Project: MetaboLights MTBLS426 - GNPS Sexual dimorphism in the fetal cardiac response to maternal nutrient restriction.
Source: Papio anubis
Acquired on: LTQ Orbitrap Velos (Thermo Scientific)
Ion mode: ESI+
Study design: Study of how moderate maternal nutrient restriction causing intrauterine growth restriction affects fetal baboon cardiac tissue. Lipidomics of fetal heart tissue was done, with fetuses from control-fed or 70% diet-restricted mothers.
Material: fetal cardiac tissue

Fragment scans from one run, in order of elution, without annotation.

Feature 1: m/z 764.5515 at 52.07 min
183.9825:760 478.4730:26 526.3710:90 623.6041:999 706.6226:167

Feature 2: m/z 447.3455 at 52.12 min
85.0391:248 99.0326:191 141.0821:823 148.9725:87 167.0036:25 287.0372:20 289.1079:999 307.2043:359 431.1202:41

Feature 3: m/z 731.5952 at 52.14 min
184.0390:999 185.0364:283 186.0278:110 713.7551:201

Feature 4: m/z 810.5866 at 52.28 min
124.9999:37 184.0733:999 185.0769:247 186.0777:152

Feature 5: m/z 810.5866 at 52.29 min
184.0445:999 185.0289:310 186.0283:165 187.0726:21

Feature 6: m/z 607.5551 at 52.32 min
135.0830:70 136.1010:56 137.0184:44 139.0882:41 148.1542:22 149.0639:128 150.1578:35 151.1268:76 152.1301:43 153.1057:77 154.1084:22 165.1673:68 166.1914:55 167.1909:23 180.2322:23 191.1945:23 247.2836:171 248.2805:225 249.2481:115 265.2615:749 266.2587:999 267.2791:495 268.2738:342 321.3381:108 323.3991:105 406.6983:23 531.7394:43 532.6357:161 533.6865:99 550.7618:38 551.7794:30 589.7272:92

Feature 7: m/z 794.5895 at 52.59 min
184.0310:999 184.9950:81 478.4329:84 479.5246:46 526.4541:311 527.4712:178 528.5354:41 609.7628:24 653.6713:35 751.6732:86 762.7488:363

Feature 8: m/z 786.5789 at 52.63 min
124.9998:41 184.0733:999 185.0769:384 186.0776:358 187.0812:65 645.4857:44

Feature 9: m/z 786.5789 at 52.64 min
184.0446:999 185.0339:383 186.0393:300 187.0481:51 645.6346:152 727.6049:68 743.5875:185

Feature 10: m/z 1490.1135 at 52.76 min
732.6252:878 746.6606:114 758.6588:999 772.6440:133 783.6456:21 915.6561:51 941.6984:53 1431.0852:59

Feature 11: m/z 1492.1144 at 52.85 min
732.6917:697 733.6843:977 734.6794:468 746.7018:81 747.6897:112 748.6583:51 758.6864:639 759.7000:999 760.7111:486 772.7699:76 773.6984:131 774.6722:62 916.8121:55 917.7761:29 941.8190:38 942.7618:62 943.8955:42 1433.2439:95

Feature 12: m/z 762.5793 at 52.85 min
124.9998:38 184.0732:999 185.0768:408 186.0776:405 187.0810:78
